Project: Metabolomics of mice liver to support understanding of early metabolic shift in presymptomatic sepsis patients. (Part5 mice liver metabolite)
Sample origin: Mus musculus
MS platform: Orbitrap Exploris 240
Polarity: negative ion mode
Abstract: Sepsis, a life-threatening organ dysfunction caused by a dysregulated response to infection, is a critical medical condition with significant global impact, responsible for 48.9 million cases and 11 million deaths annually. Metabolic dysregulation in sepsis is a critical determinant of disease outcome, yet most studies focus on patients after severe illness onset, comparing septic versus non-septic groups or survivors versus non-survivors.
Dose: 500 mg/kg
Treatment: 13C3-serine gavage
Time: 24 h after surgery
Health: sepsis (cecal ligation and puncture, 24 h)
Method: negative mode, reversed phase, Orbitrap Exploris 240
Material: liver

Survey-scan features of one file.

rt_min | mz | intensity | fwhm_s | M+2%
5.62 | 207.931 | 2.2e5 | 12 | -
5.62 | 407.230 | 8.5e4 | 2 | -
5.62 | 414.247 | 7.4e4 | 3 | -
5.62 | 511.793 | 6.6e4 | 12 | -
5.62 | 494.790 | 5.8e4 | 29 | -
5.63 | 418.090 | 2.2e5 | 3 | -
5.63 | 366.131 | 1.8e5 | 3 | -
5.63 | 735.489 | 1.7e5 | 3 | -
5.63 | 474.257 | 1.7e5 | 3 | -
5.63 | 428.092 | 1.4e5 | 3 | -
5.63 | 346.047 | 1.3e5 | 3 | -
5.63 | 336.018 | 1.1e5 | 3 | -
5.63 | 314.099 | 1.0e5 | 3 | -
5.63 | 325.990 | 9.1e4 | 3 | -
5.63 | 404.022 | 6.2e4 | 3 | -
5.63 | 430.099 | 6.1e4 | 3 | -
5.63 | 481.194 | 5.6e4 | 3 | -
5.64 | 288.157 | 1.9e5 | 3 | -
5.64 | 432.003 | 1.3e5 | 2 | -
5.64 | 216.981 | 6.1e4 | 4 | -
5.65 | 163.929 | 6.2e4 | 43 | -
5.67 | 267.074 | 2.3e5 | 3 | -
5.67 | 424.058 | 1.3e5 | 3 | -
5.67 | 414.029 | 8.9e4 | 3 | -
5.67 | 415.231 | 8.5e4 | 3 | -
5.67 | 316.188 | 6.5e4 | 3 | -
5.67 | 379.060 | 5.4e4 | 2 | -
5.68 | 388.173 | 1.4e5 | 3 | -
5.68 | 404.000 | 8.9e4 | 3 | -
5.68 | 344.183 | 6.2e4 | 3 | -
5.69 | 306.008 | 3.0e5 | 3 | 30
5.69 | 187.109 | 2.8e5 | 3 | -
5.69 | 100.934 | 2.8e5 | 12 | -
5.69 | 341.984 | 2.4e5 | 3 | -
5.69 | 316.036 | 2.0e5 | 3 | -
5.69 | 343.981 | 1.4e5 | 3 | -
5.69 | 360.178 | 1.1e5 | 3 | -
5.69 | 380.231 | 9.8e4 | 3 | -
5.69 | 331.112 | 8.9e4 | 3 | -
5.69 | 172.830 | 7.4e4 | 13 | -
5.69 | 220.129 | 6.6e4 | 3 | -
5.69 | 285.107 | 5.6e4 | 3 | -
5.69 | 119.908 | 5.0e4 | 7 | -
5.70 | 440.092 | 1.4e5 | 3 | -
5.70 | 547.220 | 1.3e5 | 3 | -
5.71 | 170.871 | 2.4e5 | 35 | -
5.71 | 248.105 | 2.1e5 | 3 | -
5.71 | 185.845 | 1.2e5 | 33 | -
5.71 | 332.183 | 1.0e5 | 4 | -
5.71 | 921.966 | 8.6e4 | 3 | -
5.71 | 308.864 | 6.1e4 | 36 | -
5.71 | 195.811 | 5.0e4 | 12 | -
5.72 | 126.881 | 2.7e5 | 44 | -
5.72 | 231.135 | 2.6e5 | 3 | -
5.72 | 183.848 | 1.8e5 | 32 | -
5.72 | 219.845 | 1.8e5 | 12 | -
5.72 | 346.162 | 1.7e5 | 3 | -
5.72 | 207.837 | 1.6e5 | 12 | -
5.72 | 187.861 | 1.5e5 | 31 | -
5.72 | 205.840 | 1.4e5 | 12 | -
5.72 | 170.833 | 1.3e5 | 12 | -
5.72 | 221.843 | 1.2e5 | 12 | -
5.72 | 197.902 | 1.2e5 | 12 | -
5.72 | 256.955 | 1.1e5 | 13 | -
5.72 | 238.858 | 9.9e4 | 12 | -
5.72 | 189.858 | 9.2e4 | 12 | -
5.72 | 149.887 | 8.4e4 | 13 | -
5.72 | 153.900 | 8.2e4 | 12 | -
5.72 | 197.890 | 7.9e4 | 34 | -
5.72 | 168.836 | 7.4e4 | 12 | -
5.72 | 161.850 | 7.1e4 | 11 | -
5.72 | 240.855 | 6.9e4 | 7 | -
5.72 | 197.808 | 6.5e4 | 12 | -
5.72 | 209.834 | 5.6e4 | 6 | -
5.72 | 236.930 | 5.6e4 | 17 | -
5.72 | 210.950 | 5.3e4 | 13 | -
5.73 | 217.866 | 3.0e5 | 12 | -
5.73 | 127.870 | 2.8e5 | 12 | -
5.73 | 229.874 | 2.2e5 | 12 | -
5.73 | 128.878 | 1.9e5 | 13 | -
5.73 | 172.868 | 1.5e5 | 34 | -
5.73 | 389.053 | 1.4e5 | 3 | -
5.73 | 379.024 | 1.2e5 | 3 | -
5.73 | 368.995 | 1.2e5 | 3 | -
5.73 | 248.887 | 9.3e4 | 12 | -
5.73 | 167.928 | 9.1e4 | 11 | -
5.73 | 358.123 | 8.0e4 | 3 | -
5.73 | 257.914 | 7.4e4 | 12 | -
5.73 | 370.992 | 7.2e4 | 3 | -
5.73 | 163.847 | 6.3e4 | 11 | -
5.73 | 338.184 | 6.2e4 | 3 | -
5.73 | 213.915 | 6.1e4 | 10 | -
5.73 | 223.902 | 5.5e4 | 12 | -
5.75 | 338.136 | 9.5e4 | 3 | -
5.75 | 231.871 | 8.2e4 | 12 | -
5.75 | 257.819 | 6.3e4 | 10 | -
5.75 | 243.890 | 6.2e4 | 11 | -
5.75 | 248.904 | 5.1e4 | 11 | -
5.75 | 328.827 | 5.0e4 | 32 | -
5.75 | 265.851 | 5.0e4 | 10 | -
